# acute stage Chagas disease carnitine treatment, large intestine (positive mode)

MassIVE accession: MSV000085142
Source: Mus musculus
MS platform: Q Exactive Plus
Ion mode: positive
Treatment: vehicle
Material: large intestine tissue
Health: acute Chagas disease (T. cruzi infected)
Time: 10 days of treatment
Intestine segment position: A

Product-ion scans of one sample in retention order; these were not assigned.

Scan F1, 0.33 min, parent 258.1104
60.081/86 84.081/40 86.097/193 104.107/999 105.111/50 125.000/215 184.073/99 258.111/241

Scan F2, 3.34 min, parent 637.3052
55.055/148 57.071/734 65.039/81 67.055/109 71.086/93 81.070/110 83.050/814 86.097/129 91.055/183 95.086/97 105.070/98 141.070/149 147.117/572 151.015/95 163.015/86 175.015/135 184.073/299 227.046/95 239.046/152 264.268/328 337.023/889 338.027/105 393.086/276 469.117/125 525.180/245 581.242/999 582.245/292 637.304/408

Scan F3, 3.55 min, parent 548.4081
55.055/251 56.050/173 57.071/171 67.055/249 69.070/289 70.066/181 81.070/219 83.086/154 84.081/357 86.097/222 95.086/259 98.984/330 104.107/417 125.000/145 155.010/202 184.073/422 207.998/114 264.268/149 376.393/999 377.397/237 378.408/348 394.404/635 395.405/173 396.419/161 461.262/137 530.398/389 531.400/141 548.405/911

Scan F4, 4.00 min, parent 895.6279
86.097/304 125.000/221 184.073/999 185.077/73

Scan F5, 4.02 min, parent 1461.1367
125.000/198 184.073/999 185.077/41 703.573/53 758.567/102

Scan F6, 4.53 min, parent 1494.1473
125.000/222 184.073/999 185.077/44 734.568/106 760.582/96 1494.145/75

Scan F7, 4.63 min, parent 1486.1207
125.000/196 184.073/999 185.077/51 734.568/102 735.571/44 760.582/82 761.586/42

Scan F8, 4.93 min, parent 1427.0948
146.982/429 184.073/95 599.499/76 723.491/266 724.496/94 780.550/46 782.564/999 783.568/367 784.572/69 808.581/73

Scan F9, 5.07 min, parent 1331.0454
667.526/284 668.598/950 669.606/313 685.433/999 686.437/375 687.440/48 726.461/52

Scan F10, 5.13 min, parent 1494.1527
125.000/189 184.073/999 185.077/44 734.568/108 760.582/104 833.602/49 1494.147/81

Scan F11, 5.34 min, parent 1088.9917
1086.975/29 1088.990/999

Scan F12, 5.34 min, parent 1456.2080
109.101/46 125.000/127 146.982/426 184.073/599 625.513/67 734.565/62 749.506/260 750.505/83 756.544/45 782.564/60 808.581/999 809.582/368 810.591/151 832.586/76 833.592/65 834.593/89

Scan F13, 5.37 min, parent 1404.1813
109.101/67 146.982/741 184.073/109 339.288/40 573.481/53 599.490/42 697.477/242 698.480/65 723.491/170 724.491/53 754.547/40 756.548/999 757.551/375 780.541/67 782.564/623 783.568/221 784.570/45 808.568/49

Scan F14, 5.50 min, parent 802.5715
60.081/46 67.055/45 86.097/298 120.966/80 125.000/191 164.008/68 184.073/999 185.077/58

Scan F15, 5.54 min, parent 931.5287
86.097/63 124.937/119 146.982/68 268.979/57 286.990/999 287.993/54 485.204/41 931.526/222

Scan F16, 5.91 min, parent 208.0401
84.960/999 102.971/59 115.964/266 116.972/42 117.960/107 125.986/252 143.997/111 167.013/48

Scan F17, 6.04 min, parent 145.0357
62.930/406 64.928/126 103.956/227 105.954/65 121.966/999 122.019/60 123.964/330 124.015/51

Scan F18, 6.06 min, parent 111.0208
70.029/44 77.999/517 78.999/47 87.004/999 88.005/257 89.002/88 96.009/60 97.010/43

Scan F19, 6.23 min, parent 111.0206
77.999/519 87.004/999 88.005/140 89.002/74 96.009/52

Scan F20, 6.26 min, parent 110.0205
72.937/45 77.999/551 86.007/57 87.004/999 88.005/134 96.010/53

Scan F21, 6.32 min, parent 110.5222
77.999/522 86.007/49 87.004/999 88.005/174 89.002/73 97.010/46

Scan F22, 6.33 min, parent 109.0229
77.999/556 86.007/55 87.004/999 88.005/83 96.010/42

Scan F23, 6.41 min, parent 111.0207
70.029/49 77.999/471 78.999/48 87.004/999 88.005/290 89.002/130 96.009/60 97.010/50

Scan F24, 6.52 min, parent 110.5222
70.942/60 77.999/539 78.999/64 86.007/52 87.004/999 88.005/516 89.002/228 96.010/48 97.010/144 98.008/46
